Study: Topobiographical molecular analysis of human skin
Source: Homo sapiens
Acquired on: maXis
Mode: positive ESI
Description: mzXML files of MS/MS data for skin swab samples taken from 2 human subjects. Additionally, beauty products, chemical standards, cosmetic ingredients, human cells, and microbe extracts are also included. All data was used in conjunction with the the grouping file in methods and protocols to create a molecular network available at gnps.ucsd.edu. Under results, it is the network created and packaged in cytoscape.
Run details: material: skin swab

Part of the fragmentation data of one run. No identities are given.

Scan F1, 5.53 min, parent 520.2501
93.0712=6, 105.0327=28, 109.0981=6, 133.1074=10, 149.0598=100, 150.0638=17, 163.0754=13, 184.0766=12, 193.0868=36, 194.0884=7, 227.1210=6, 265.1037=7, 293.1028=73, 294.1077=9, 337.1297=30, 360.2771=8, 380.7244=7, 502.3263=7

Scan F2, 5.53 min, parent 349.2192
109.0691=55, 123.0758=50, 138.0731=52, 149.0895=43, 151.0958=100, 165.0618=43, 166.0544=45, 170.9709=50, 173.0857=50, 189.1220=59, 192.8837=43, 223.1653=52, 233.1593=68, 235.1703=57, 253.1518=52, 304.2252=45, 311.1227=68, 347.2257=64

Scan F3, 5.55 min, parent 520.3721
98.9848=5, 105.0337=14, 125.0008=12, 127.0064=5, 149.0597=32, 161.1314=4, 163.0758=7, 184.0729=100, 185.0771=4, 193.0865=6, 245.1310=4, 249.2163=4, 264.1379=4, 293.1044=11, 337.1228=8, 465.2968=4, 485.3173=5, 518.3636=4

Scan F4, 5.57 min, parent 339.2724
93.0732=4, 95.0923=4, 105.0379=4, 105.0700=4, 139.0749=4, 141.1270=4, 173.1381=4, 226.1036=4, 226.1275=5, 229.0639=4, 255.1059=4, 269.0985=4, 281.1645=5, 320.1552=4, 323.2326=6, 334.7286=4, 337.1056=100, 337.2399=6

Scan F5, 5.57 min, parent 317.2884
97.0997=10, 105.0332=35, 106.0363=10, 123.1148=10, 139.1100=8, 147.1138=8, 149.0603=100, 150.0637=27, 151.0660=8, 153.1252=8, 179.1450=8, 207.1792=11, 245.2256=13, 253.2546=11, 263.2401=9, 279.1944=10, 282.2541=8, 297.2961=28

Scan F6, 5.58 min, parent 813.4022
117.0685=100, 129.0717=53, 131.0906=40, 159.1113=47, 167.0860=52, 171.1141=64, 184.1207=46, 209.1331=38, 248.1567=33, 251.1805=57, 252.1801=42, 311.2021=43, 395.2020=33, 573.2728=38, 733.3497=33, 754.3344=40, 809.4386=35, 810.5229=52

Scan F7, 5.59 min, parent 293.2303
91.0549=23, 95.0807=29, 108.0893=24, 133.0990=25, 137.1334=24, 147.1230=24, 149.0945=31, 151.1117=38, 163.1107=33, 177.1237=46, 195.1424=24, 223.1311=73, 224.1356=40, 268.1471=28, 275.2000=100, 276.2012=37, 277.2184=44, 291.2055=24

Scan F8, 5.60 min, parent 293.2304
95.0489=11, 95.0826=16, 107.0838=14, 108.0871=13, 135.1198=12, 141.0902=20, 151.1120=100, 152.1175=11, 163.1104=11, 168.1104=10, 177.1252=23, 237.1441=11, 247.2037=29, 248.2047=11, 257.1888=28, 275.1993=44, 277.2183=12, 291.1959=13

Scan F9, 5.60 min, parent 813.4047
117.0685=100, 119.0843=37, 129.0699=46, 131.0847=40, 133.1018=57, 142.0773=40, 143.0842=33, 167.0866=44, 181.0994=49, 211.1483=42, 227.1286=43, 251.1759=56, 312.2009=36, 329.2128=36, 513.2339=36, 573.2730=38, 574.2794=37, 811.3522=61

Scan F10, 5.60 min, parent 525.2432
97.0703=54, 105.0333=50, 123.1199=57, 153.0876=52, 157.0848=80, 163.0737=57, 190.1296=57, 225.1031=50, 227.1331=100, 227.1631=91, 239.1661=50, 255.2218=52, 261.2217=59, 315.7449=61, 329.1465=61, 365.2282=50, 493.3964=52, 523.3232=91

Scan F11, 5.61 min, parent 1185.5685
219.1187=54, 233.1318=45, 443.2605=87, 444.2788=46, 503.2856=38, 623.3221=41, 624.3203=44, 825.3671=70, 826.3747=55, 885.3860=51, 945.4023=56, 1005.4291=84, 1006.4333=46, 1065.4539=100, 1066.4513=51, 1067.4572=50, 1125.4789=62, 1126.4808=70

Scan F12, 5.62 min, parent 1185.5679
129.0688=50, 131.0883=47, 169.1031=38, 219.1225=40, 443.2615=45, 765.3513=46, 825.3496=48, 885.3838=47, 886.3837=53, 945.4183=85, 1005.4329=100, 1006.4351=44, 1007.4324=47, 1065.4449=65, 1066.4487=80, 1125.4801=39, 1126.4684=60, 1182.5419=54

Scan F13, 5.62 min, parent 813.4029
115.0521=48, 117.0741=45, 130.0786=48, 131.0828=70, 151.0781=45, 165.0771=50, 169.0990=52, 185.1203=48, 187.1456=48, 195.1150=100, 251.1792=71, 299.0388=46, 393.2103=46, 732.3432=46, 810.4801=52, 811.3300=50, 811.4906=48, 811.5395=50

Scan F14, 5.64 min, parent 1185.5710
143.0862=39, 207.1167=37, 239.1477=38, 383.2387=35, 766.3516=35, 825.3694=42, 885.3911=45, 886.4020=36, 945.4021=58, 946.4138=55, 1005.4396=100, 1006.4294=72, 1065.4501=67, 1066.4473=45, 1125.4756=65, 1126.4893=35, 1181.5288=42, 1182.4403=35

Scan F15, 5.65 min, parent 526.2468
107.0829=89, 143.1135=55, 145.1006=55, 163.0730=89, 199.1703=72, 206.0714=53, 221.0676=55, 227.1332=53, 305.2041=83, 371.6588=55, 390.6931=62, 409.1324=55, 410.2028=64, 473.3606=62, 475.3828=83, 493.3853=68, 505.3479=64, 523.3209=100

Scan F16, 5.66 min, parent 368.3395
106.0881=24, 109.1045=9, 141.0704=9, 179.1490=11, 185.1325=12, 191.0796=9, 196.1476=11, 269.1150=9, 272.1634=9, 279.2245=9, 299.2043=11, 301.1505=9, 307.2640=89, 308.2630=13, 351.2556=11, 353.2458=9, 365.1373=18, 366.1375=100

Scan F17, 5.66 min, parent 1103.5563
125.0935=41, 155.0744=38, 157.1113=39, 178.0756=39, 219.1681=36, 225.1153=39, 240.1143=35, 520.3386=52, 534.1691=36, 628.3990=38, 679.3282=53, 767.3430=39, 799.3525=52, 803.3804=44, 884.7426=38, 1099.4459=74, 1099.5270=100, 1100.4784=47

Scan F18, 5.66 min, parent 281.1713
105.0368=24, 107.0489=63, 115.0545=42, 123.0428=62, 133.0645=40, 135.0784=39, 143.0872=22, 147.0782=24, 163.0731=24, 187.0691=23, 187.1146=32, 197.0599=26, 199.0735=25, 211.0745=100, 212.0808=53, 213.0886=43, 225.0925=41, 239.1048=39

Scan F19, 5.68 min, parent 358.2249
105.0344=37, 105.0695=11, 107.0494=11, 117.0666=11, 129.0703=14, 131.0493=9, 147.0802=11, 149.0588=8, 163.0752=97, 164.0820=12, 177.0949=8, 187.1127=14, 211.0731=28, 225.0921=9, 239.1057=12, 281.1522=100, 282.1573=32, 296.2913=8

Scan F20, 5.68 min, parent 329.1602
91.0538=11, 105.0320=11, 119.0494=18, 120.0481=7, 149.0602=100, 150.0629=4, 163.0753=49, 193.1601=5, 222.0383=5, 287.2042=4, 293.2124=8, 294.2107=4, 295.2329=8, 299.1836=5, 305.6698=5, 311.2568=5, 327.2827=5, 327.3208=4

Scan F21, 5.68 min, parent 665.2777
122.0809=4, 161.1416=5, 208.0083=4, 210.1385=5, 273.1054=5, 314.3759=5, 320.1767=4, 320.2514=6, 337.1035=44, 338.1089=26, 351.1204=100, 352.1256=20, 365.1456=6, 429.6809=5, 629.4408=6, 662.3348=5, 663.3274=8, 663.3998=5

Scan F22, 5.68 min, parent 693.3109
135.0829=10, 143.0824=13, 177.1115=8, 191.0740=8, 255.1362=11, 293.1922=8, 337.2068=9, 351.1197=95, 352.1259=38, 365.1362=100, 366.1385=15, 385.2108=8, 392.2432=8, 471.2170=9, 505.3034=9, 518.5284=10, 678.4498=8, 679.3978=10

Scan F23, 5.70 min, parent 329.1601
91.0541=10, 105.0334=26, 106.0353=4, 119.0495=22, 121.1009=4, 135.1198=4, 148.9658=4, 149.0168=4, 149.0593=100, 150.0640=10, 155.1486=4, 163.0755=61, 164.0795=6, 214.1636=4, 261.1768=4, 291.2242=4, 295.2355=4, 327.3376=4

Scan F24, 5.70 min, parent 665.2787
115.0564=4, 123.1155=4, 161.1339=8, 197.9588=5, 235.1430=4, 256.0833=4, 289.2123=4, 319.1811=4, 337.1061=75, 337.1774=4, 338.1078=27, 339.1119=12, 344.2086=4, 351.1208=100, 352.1221=27, 353.1240=5, 561.6522=4, 663.3354=9

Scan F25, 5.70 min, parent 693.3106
109.1065=4, 119.0443=4, 134.1026=5, 266.1451=5, 351.1186=74, 352.1231=8, 365.1363=100, 366.1375=12, 367.1492=6, 390.1941=5, 464.8038=4, 472.9404=6, 507.3207=4, 559.3363=5, 656.3809=4, 670.2712=4, 688.9819=5, 690.3749=5

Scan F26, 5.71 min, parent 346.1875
91.0544=13, 92.0605=4, 105.0330=16, 113.0647=4, 119.0489=35, 120.0573=4, 127.1139=3, 149.0593=75, 150.0605=7, 163.0753=100, 164.0788=26, 211.1714=3, 218.1106=4, 234.2079=4, 269.9307=3, 271.1014=4, 328.1986=4, 344.2180=4

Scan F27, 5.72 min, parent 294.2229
109.0629=24, 151.1113=26, 163.0602=25, 163.1085=26, 194.1089=25, 207.1374=26, 215.0345=28, 219.2121=32, 230.0369=26, 231.1842=25, 231.2114=34, 256.0038=27, 269.1441=29, 275.2018=34, 277.2169=100, 279.1578=30, 279.1877=25, 286.1975=29

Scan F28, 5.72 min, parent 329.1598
91.0556=11, 105.0340=38, 106.0341=6, 107.9673=6, 111.1177=6, 117.0742=6, 118.9792=6, 119.0476=18, 149.0604=100, 163.0748=31, 180.1535=6, 229.0790=7, 251.2071=6, 271.1571=7, 277.2113=8, 293.2097=19, 311.2206=8, 327.1873=10

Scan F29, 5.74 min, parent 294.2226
101.0595=73, 119.0920=80, 127.1184=73, 135.1175=83, 145.1085=93, 151.0771=87, 157.0165=77, 163.1147=77, 164.1206=87, 168.1516=83, 190.9997=73, 217.1592=80, 226.1005=73, 243.2079=77, 247.1888=87, 255.2323=80, 265.2183=73, 275.1960=100

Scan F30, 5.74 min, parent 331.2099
105.0334=16, 106.0349=7, 149.0594=100, 150.0644=16, 155.1065=7, 163.0450=4, 197.0199=5, 209.1196=4, 220.2199=4, 222.0648=5, 239.1415=5, 266.1776=4, 279.2308=4, 283.0645=4, 294.2157=4, 297.2229=4, 298.7124=4, 314.2575=4

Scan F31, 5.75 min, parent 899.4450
117.0722=42, 123.0825=42, 130.0742=48, 137.1380=42, 145.1052=60, 181.0965=46, 195.1154=68, 211.1484=66, 217.1271=42, 221.1326=57, 236.9667=43, 278.1961=83, 337.2122=43, 399.3469=57, 479.2438=100, 528.6551=45, 820.3953=48, 862.4238=49

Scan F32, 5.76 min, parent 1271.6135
133.1006=37, 181.0995=36, 265.1619=43, 791.3616=56, 911.3936=77, 912.4049=34, 971.4245=64, 972.4259=52, 1031.4492=60, 1032.4502=51, 1091.4705=78, 1092.4708=64, 1151.4934=100, 1152.4868=52, 1211.5035=80, 1212.4971=41, 1267.5840=34, 1268.5511=52

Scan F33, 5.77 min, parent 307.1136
97.1016=9, 107.0828=14, 109.0999=14, 137.0984=13, 147.1163=10, 153.0896=20, 163.0751=26, 165.0912=23, 171.1032=14, 175.1083=13, 191.1088=12, 193.1201=14, 245.1849=20, 263.1983=24, 273.1890=22, 291.1954=100, 292.2010=25, 305.1702=10

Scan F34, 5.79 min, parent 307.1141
105.0341=19, 107.0852=7, 109.0293=7, 109.1016=8, 135.0797=7, 151.1101=6, 153.0915=19, 163.0748=76, 164.0794=11, 165.0912=19, 171.1019=15, 179.1046=11, 245.1872=15, 263.2013=16, 273.1812=9, 289.1741=7, 291.1957=100, 292.1985=14

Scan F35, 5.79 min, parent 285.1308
105.0330=46, 106.0377=4, 113.0584=3, 115.0522=4, 147.1249=3, 163.0758=100, 164.0788=13, 165.0848=3, 165.1512=4, 193.1924=4, 217.1933=6, 233.0410=5, 235.2051=6, 237.2207=4, 251.1930=5, 253.2089=3, 256.1533=4, 266.1289=3

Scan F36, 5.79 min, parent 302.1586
105.0336=45, 105.0659=2, 106.0372=3, 123.0471=2, 145.0654=2, 147.9774=2, 163.0756=100, 164.0786=17, 169.1172=2, 194.0840=2, 206.1142=2, 219.2091=2, 238.0850=2

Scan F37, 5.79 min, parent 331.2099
105.0333=43, 105.0781=3, 149.0604=100, 150.0614=15, 151.0649=4, 152.1199=3, 163.0748=4, 166.1005=4, 179.0770=4, 193.0218=3, 233.1108=4, 249.2257=6, 275.1132=5, 280.2584=4, 293.2227=3, 295.2314=4, 312.2360=4, 329.2043=4

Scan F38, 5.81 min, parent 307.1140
101.0615=10, 105.0331=23, 111.0842=10, 123.0538=11, 125.0950=15, 153.0906=18, 163.0763=100, 163.1136=14, 164.0824=14, 166.0866=11, 193.1223=14, 193.1545=10, 195.0491=11, 203.1819=12, 246.0751=12, 274.1610=11, 291.1962=31, 292.2003=12

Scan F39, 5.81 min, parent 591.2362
98.9867=6, 125.0578=7, 127.0691=7, 155.0793=6, 201.1409=7, 227.1225=11, 307.0942=100, 308.1003=14, 337.1013=13, 338.1090=8, 384.2552=9, 423.3001=7, 429.2687=6, 449.2437=6, 452.6948=6, 487.8214=7, 496.1030=7, 588.3823=7

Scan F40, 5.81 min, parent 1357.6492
259.1501=24, 275.1693=18, 495.2841=19, 555.3168=20, 675.3441=18, 1057.4476=22, 1117.4884=19, 1118.4882=22, 1177.4993=39, 1179.5017=26, 1237.5391=53, 1238.5350=40, 1239.5234=37, 1297.5444=100, 1298.5397=42, 1299.5436=24, 1353.5996=27, 1354.6040=26

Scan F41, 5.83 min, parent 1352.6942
171.1191=32, 191.0848=31, 225.1223=30, 297.1711=30, 341.1926=39, 348.9981=30, 435.2681=32, 518.3122=31, 555.3137=38, 676.3651=36, 1117.4808=45, 1177.4994=87, 1178.4977=33, 1237.5081=85, 1238.5154=34, 1297.5386=100, 1298.5411=38, 1299.5812=40

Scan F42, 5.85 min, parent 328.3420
105.0318=6, 105.0781=3, 129.0557=3, 137.1332=5, 138.1362=3, 149.0618=7, 165.1664=3, 167.1142=3, 189.1111=3, 240.0832=3, 269.2712=3, 280.2993=13, 290.1597=3, 292.3015=10, 310.3101=100, 311.3122=38, 312.3199=5, 313.1852=3

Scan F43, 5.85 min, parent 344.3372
105.0342=37, 106.0344=6, 106.0841=9, 119.0876=5, 135.0481=6, 139.0772=5, 158.1070=5, 163.0748=100, 164.0811=9, 202.1543=6, 205.1021=7, 207.0314=5, 223.2069=6, 248.1659=6, 283.2629=15, 290.2512=5, 324.1195=6, 341.1317=5

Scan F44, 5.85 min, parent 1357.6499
135.0805=17, 195.1157=19, 218.1065=20, 271.1491=19, 435.2645=28, 556.3073=18, 877.4137=24, 878.4366=17, 1057.4607=23, 1117.4812=44, 1177.5049=35, 1178.5094=26, 1237.5187=100, 1238.5355=41, 1239.5403=18, 1297.5497=71, 1298.5497=33, 1299.5460=32

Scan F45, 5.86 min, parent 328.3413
95.0883=9, 107.0478=8, 149.0591=20, 161.0506=10, 173.1119=8, 189.1658=9, 191.1480=11, 193.1599=8, 215.0723=8, 246.0438=8, 265.2603=9, 277.1813=8, 280.2994=12, 285.2802=11, 310.3105=100, 311.3134=39, 312.3152=11, 313.2168=9

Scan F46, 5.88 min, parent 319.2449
105.0337=42, 105.0781=49, 117.0785=42, 122.0326=45, 131.0852=49, 133.1052=44, 151.0674=42, 163.0831=44, 208.1172=44, 242.1363=49, 243.1645=62, 264.1412=42, 280.2718=42, 281.2445=53, 296.6851=60, 301.2127=100, 305.1451=45, 317.2043=84

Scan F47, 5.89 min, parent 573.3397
109.1024=10, 155.0092=11, 155.0991=8, 177.1084=10, 191.1481=6, 209.1539=10, 213.1291=7, 261.1066=10, 275.1331=10, 313.2740=100, 314.2792=19, 315.2783=9, 337.1051=16, 365.1344=43, 393.2377=10, 537.2814=13, 555.2953=10, 571.2866=7

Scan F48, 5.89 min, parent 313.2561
97.0605=7, 105.0344=57, 106.0857=27, 117.0010=8, 123.0803=8, 125.0579=10, 149.0593=100, 150.0623=7, 200.1524=7, 205.0196=7, 209.0619=8, 217.1974=7, 236.0983=9, 255.2289=9, 279.2296=14, 280.2418=8, 295.0812=11, 298.2672=8

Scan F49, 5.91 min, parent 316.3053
105.0329=26, 106.0309=4, 106.0864=100, 107.0880=6, 141.0538=5, 149.0594=57, 150.0623=10, 151.1236=6, 161.1390=5, 167.0706=5, 201.1324=5, 215.0257=4, 255.2318=38, 256.2346=11, 266.0446=5, 298.2737=21, 299.2784=8, 314.2911=5

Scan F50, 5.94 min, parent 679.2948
105.0353=3, 127.0736=2, 127.1095=2, 183.1251=2, 184.0680=4, 205.0822=2, 210.1556=2, 308.1566=2, 334.1997=3, 337.1047=100, 338.1076=31, 339.1078=7, 357.2888=2, 365.1362=56, 366.1410=13, 367.1428=4, 411.2227=2, 541.3009=2

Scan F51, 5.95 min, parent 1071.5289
117.0677=52, 143.0831=43, 145.1016=46, 169.1005=41, 195.1204=33, 231.1229=37, 255.1774=31, 389.2499=67, 450.2796=64, 509.2855=39, 531.2679=47, 591.2887=48, 651.3093=100, 699.4666=35, 711.3341=34, 772.3582=35, 832.3740=42, 1067.5048=57

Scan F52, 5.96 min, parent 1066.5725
105.0714=38, 117.0689=33, 131.0859=39, 169.1025=33, 171.1158=53, 173.1328=34, 195.1209=47, 197.1344=38, 204.0925=34, 217.1064=45, 245.1277=34, 261.1659=31, 509.2849=30, 510.3029=31, 511.2825=29, 711.3317=47, 989.4591=100, 990.4601=34

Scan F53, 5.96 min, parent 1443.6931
178.0833=26, 245.1326=40, 287.1736=25, 466.2793=25, 521.3051=29, 522.3152=27, 582.3331=26, 642.3643=34, 1203.5361=26, 1263.5365=38, 1323.5647=55, 1324.5754=29, 1383.5872=100, 1384.5923=48, 1385.5643=51, 1438.6007=27, 1439.6405=42, 1440.6549=46

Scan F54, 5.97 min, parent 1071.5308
145.1036=57, 169.1016=63, 179.0809=46, 183.1159=55, 210.1395=53, 225.1659=39, 233.1284=42, 329.2240=62, 389.2533=77, 509.2934=45, 651.3249=74, 652.3160=55, 711.3383=85, 771.3617=47, 831.3696=100, 951.4248=53, 1067.5135=55, 1068.5094=72

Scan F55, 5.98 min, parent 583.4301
124.0791=58, 163.0829=67, 192.1388=62, 233.1896=78, 237.0889=60, 253.2625=56, 256.2136=56, 291.1986=64, 423.3079=56, 518.8229=56, 569.9847=56, 574.8802=82, 575.8743=71, 576.3583=56, 577.3658=100, 580.3555=60, 581.2995=71, 581.3474=73

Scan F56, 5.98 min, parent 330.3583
105.0344=52, 106.0363=7, 108.0850=7, 120.0640=7, 137.1332=7, 143.1131=7, 149.0607=100, 150.0642=20, 170.2100=8, 231.2335=10, 253.2124=10, 268.3030=11, 282.2855=7, 290.2240=7, 311.2564=7, 312.3293=33, 313.1888=7, 313.3293=14

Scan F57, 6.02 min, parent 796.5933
113.0519=69, 121.1029=66, 125.1199=69, 131.0759=91, 141.1056=66, 161.0883=71, 207.1114=69, 217.1637=66, 233.1910=100, 237.1347=69, 328.3207=66, 467.7355=69, 518.3102=77, 537.8135=66, 582.3783=66, 775.4642=91, 787.4413=69, 793.4504=71

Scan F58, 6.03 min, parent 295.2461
95.0856=14, 105.0694=10, 107.0869=11, 121.1004=28, 135.1174=19, 147.1176=14, 149.1336=17, 151.1084=26, 161.1310=11, 179.1440=100, 180.1410=9, 195.1370=15, 197.0115=11, 235.1715=14, 259.2065=15, 260.2068=11, 277.2158=79, 278.2200=24

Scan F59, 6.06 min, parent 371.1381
105.0333=93, 106.0366=8, 150.9856=4, 163.0751=100, 164.0780=14, 165.0806=5, 166.9974=4, 191.0192=5, 235.0014=4, 253.0188=4, 283.2597=12, 309.0934=8, 311.0479=4, 315.0562=6, 339.0255=4, 354.3408=4, 368.1428=6, 369.1173=8

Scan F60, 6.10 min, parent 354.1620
105.0325=100, 107.0818=20, 135.1197=20, 163.0747=90, 164.0805=21, 167.9891=23, 177.0885=20, 183.0389=21, 183.1008=19, 189.1329=20, 203.0570=24, 253.1802=21, 293.1175=57, 294.1178=21, 303.0751=40, 313.1780=54, 346.7249=21, 352.2988=26

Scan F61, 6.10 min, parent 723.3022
105.0324=2, 163.0727=5, 365.1366=2, 366.1416=2, 379.1513=4, 381.1098=100, 382.1139=25, 383.1104=12, 384.1168=4

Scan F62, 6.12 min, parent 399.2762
97.1016=4, 98.9836=6, 105.0323=12, 109.0649=4, 138.1268=4, 143.0119=13, 147.0789=4, 160.0755=4, 163.0751=28, 164.0780=4, 199.0732=100, 225.0812=6, 243.0961=9, 279.1044=4, 299.1618=71, 300.1648=10, 301.1672=5, 343.1824=4

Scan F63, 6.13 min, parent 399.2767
98.9835=4, 101.0961=12, 102.0974=3, 105.0345=8, 143.0083=5, 155.0865=3, 163.0765=39, 169.0938=3, 198.9725=4, 199.0725=84, 200.0743=9, 201.0842=3, 243.0948=6, 255.1485=3, 299.1616=100, 300.1669=12, 337.1624=3, 369.1978=4

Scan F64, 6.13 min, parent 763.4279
105.0302=3, 146.9808=5, 163.0778=3, 221.0545=6, 321.1422=6, 343.1557=2, 365.1346=12, 366.1424=3, 377.1172=2, 421.2335=100, 422.2348=22, 423.2370=6, 594.8600=2

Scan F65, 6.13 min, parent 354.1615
105.0340=100, 137.1331=12, 163.0746=92, 164.0761=16, 187.1364=14, 195.9746=13, 214.0441=15, 244.0859=14, 255.2533=16, 261.0961=14, 263.0917=16, 287.0622=14, 289.1140=13, 293.1206=27, 294.1218=17, 305.0786=14, 341.0947=13, 352.2203=14

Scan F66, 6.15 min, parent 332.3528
91.0561=26, 105.0322=17, 106.0449=17, 110.1055=18, 127.0712=17, 149.0615=100, 150.0654=15, 150.9792=13, 167.1037=15, 203.1419=14, 218.0711=15, 231.1749=15, 240.2712=60, 247.0363=13, 294.1491=17, 299.1177=17, 330.2528=15, 330.3051=17

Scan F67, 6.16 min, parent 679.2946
111.0793=3, 163.0741=3, 206.1111=2, 319.1981=3, 320.2001=3, 335.2225=3, 337.1053=44, 337.2045=4, 338.1081=11, 339.1146=4, 355.2150=3, 365.1367=100, 366.1391=28, 367.1433=7

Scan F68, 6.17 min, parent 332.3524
91.0533=7, 105.0338=26, 105.0678=9, 113.8949=8, 149.0596=100, 149.1307=8, 152.1517=6, 161.1326=7, 178.9970=7, 207.1428=7, 209.2312=7, 219.1000=8, 221.0791=7, 290.2578=6, 293.0317=7, 313.3292=7, 315.2396=8, 330.6738=8

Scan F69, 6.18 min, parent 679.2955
105.0352=2, 191.0847=2, 295.6958=2, 317.2085=2, 319.1902=3, 334.2009=3, 337.1044=36, 337.2064=5, 338.1100=9, 339.0378=2, 340.1113=3, 365.1364=100, 366.1398=19, 367.1411=8, 377.2033=3, 473.3181=3, 508.2430=2, 677.4215=3

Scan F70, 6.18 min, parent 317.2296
105.0335=31, 105.0687=9, 109.1064=10, 123.1132=10, 125.1333=14, 149.0596=100, 150.0642=39, 150.1424=11, 175.9774=9, 179.1008=12, 179.1939=9, 189.1608=10, 191.0517=10, 193.1620=27, 213.1955=11, 224.1077=10, 263.2393=33, 299.2036=10

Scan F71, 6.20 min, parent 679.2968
291.1968=2, 337.1037=40, 338.1106=7, 339.1074=2, 364.7227=2, 365.1370=100, 366.1403=16, 367.1452=6, 529.8024=2, 677.3869=2

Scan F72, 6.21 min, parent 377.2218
95.0844=6, 121.1007=6, 123.0845=5, 127.1474=6, 133.0018=6, 168.9568=6, 175.1476=5, 178.0964=6, 179.0731=6, 230.1120=5, 297.2403=100, 298.2457=26, 299.2397=6, 353.1740=6, 356.2820=6, 357.2058=5, 359.2227=6, 375.2104=6

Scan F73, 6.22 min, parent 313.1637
81.9760=5, 91.0537=22, 105.0340=29, 117.0675=4, 139.1122=5, 149.0231=59, 149.0598=100, 150.0261=7, 150.0647=19, 151.1111=5, 153.1662=5, 161.1387=5, 167.0343=4, 226.0285=5, 235.1670=5, 245.2263=5, 277.2105=7, 311.1955=5

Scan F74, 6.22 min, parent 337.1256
133.1014=11, 135.1150=10, 140.9851=13, 147.1174=11, 179.1779=12, 195.1349=10, 199.1071=9, 215.1391=9, 234.1559=9, 245.2240=9, 257.2247=9, 259.2105=14, 263.2465=10, 264.2345=9, 295.1638=21, 319.1888=10, 321.2638=12, 335.1233=100
